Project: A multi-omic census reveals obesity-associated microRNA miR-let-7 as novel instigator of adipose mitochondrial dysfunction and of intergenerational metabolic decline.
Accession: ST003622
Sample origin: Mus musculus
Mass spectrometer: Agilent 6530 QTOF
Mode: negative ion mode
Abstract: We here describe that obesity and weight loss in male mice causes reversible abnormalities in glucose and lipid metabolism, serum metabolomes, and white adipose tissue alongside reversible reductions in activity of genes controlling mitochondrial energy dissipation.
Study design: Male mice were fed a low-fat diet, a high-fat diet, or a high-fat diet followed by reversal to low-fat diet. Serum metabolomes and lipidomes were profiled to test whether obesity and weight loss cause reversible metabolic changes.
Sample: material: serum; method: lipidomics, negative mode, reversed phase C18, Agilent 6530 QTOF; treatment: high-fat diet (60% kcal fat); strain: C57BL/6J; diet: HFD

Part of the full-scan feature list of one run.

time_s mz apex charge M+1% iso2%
447 223.144 2.0e3 - - -
447 397.230 1.2e3 - - -
447 297.088 1.2e3 - - -
448 282.255 1.3e3 - - -
448 695.638 1.8e3 - - -
448 219.010 1.3e3 - - -
449 685.618 1.7e3 1 36 -
449 526.991 1.3e3 - - -
449 723.566 2.9e3 - - -
449 840.609 1.8e3 - - -
449 587.002 1.2e3 - - -
450 645.596 1.8e3 - - -
450 734.625 1.7e3 1 61 -
450 636.595 1.1e3 - - -
450 695.004 1.2e3 - - -
451 707.601 3.5e3 - - -
451 341.116 1.7e3 - - -
451 203.035 1.2e3 - - -
451 697.612 1.3e3 - - -
451 444.985 1.3e3 - - -
451 690.606 1.3e3 1 54 -
452 644.579 3.6e3 - - -
452 606.584 3.4e3 1 53 -
452 720.578 3.5e3 1 43 25
452 983.009 1.4e3 - - -
452 118.973 1.4e3 - - -
452 449.006 1.3e3 - - -
453 784.665 2.4e3 1 61 -
453 701.020 1.5e3 - - -
453 711.634 1.4e3 - - -
453 374.997 2.3e3 - - -
453 696.618 2.0e3 - - -
453 219.008 1.2e3 - - -
454 824.609 3.2e3 1 68 -
454 670.583 2.3e3 - - -
454 234.981 1.2e3 - - -
455 1647.982 1.4e3 - - -
455 113.074 2.7e3 - - -
455 965.999 1.4e3 - - -
456 423.423 2.2e3 1 32 -
456 288.021 1.4e3 - - -
456 808.625 3.5e3 1 58 -
456 217.126 2.4e3 - - -
456 746.593 2.2e3 - - -
456 931.735 1.4e3 1 71 -
457 695.606 2.5e3 - - -
457 632.600 1.9e3 1 50 -
457 307.031 1.1e3 - - -
457 842.701 1.5e3 1 64 -
458 938.690 1.2e3 1 68 -
458 930.726 2.7e3 1 60 -
458 856.688 2.5e3 1 55 -
458 892.684 2.5e3 1 62 -
458 155.005 2.1e3 - - -
458 155.033 1.4e3 - - -
458 747.594 1.2e3 - - -
459 223.144 2.0e3 - - -
459 179.061 1.3e3 - - -
459 441.005 1.2e3 - - -
459 531.002 1.2e3 - - -
459 283.036 2.1e3 - - -
459 447.035 1.2e3 - - -
460 219.009 1.6e3 - - -
460 221.002 1.5e3 - - -
460 869.660 1.2e3 - - -
460 181.074 1.2e3 - - -
461 422.139 1.8e3 - - -
461 269.092 1.8e3 - - -
461 159.082 1.4e3 - - -
461 961.746 2.1e3 - - -
461 233.032 1.4e3 - - -
461 485.010 1.2e3 - - -
462 397.231 1.2e3 - - -
462 441.000 1.2e3 - - -
463 960.743 2.9e3 - - -
463 113.075 2.6e3 - - -
463 423.149 1.2e3 - - -
463 335.037 1.6e3 - - -
464 669.610 1.8e3 - - -
464 297.089 1.1e3 - - -
464 101.006 2.3e3 - - -
464 806.609 1.6e3 1 71 -
464 197.967 1.3e3 - - -
464 785.627 1.1e3 - - -
465 197.052 2.2e3 - - -
465 806.604 1.8e3 1 65 -
465 822.644 1.5e3 1 54 -
465 155.031 1.2e3 - - -
465 375.185 1.1e3 - - -
465 709.652 3.3e3 - - -
465 353.205 1.8e3 - - -
465 744.633 1.8e3 - - -
465 796.633 1.6e3 1 53 -
465 746.624 1.5e3 - - -
466 768.642 1.6e3 1 39 -
466 745.633 1.5e3 - - -
466 784.629 1.5e3 - - -
466 179.060 1.2e3 - - -
466 423.142 1.1e3 - - -
466 138.025 1.1e3 - - -
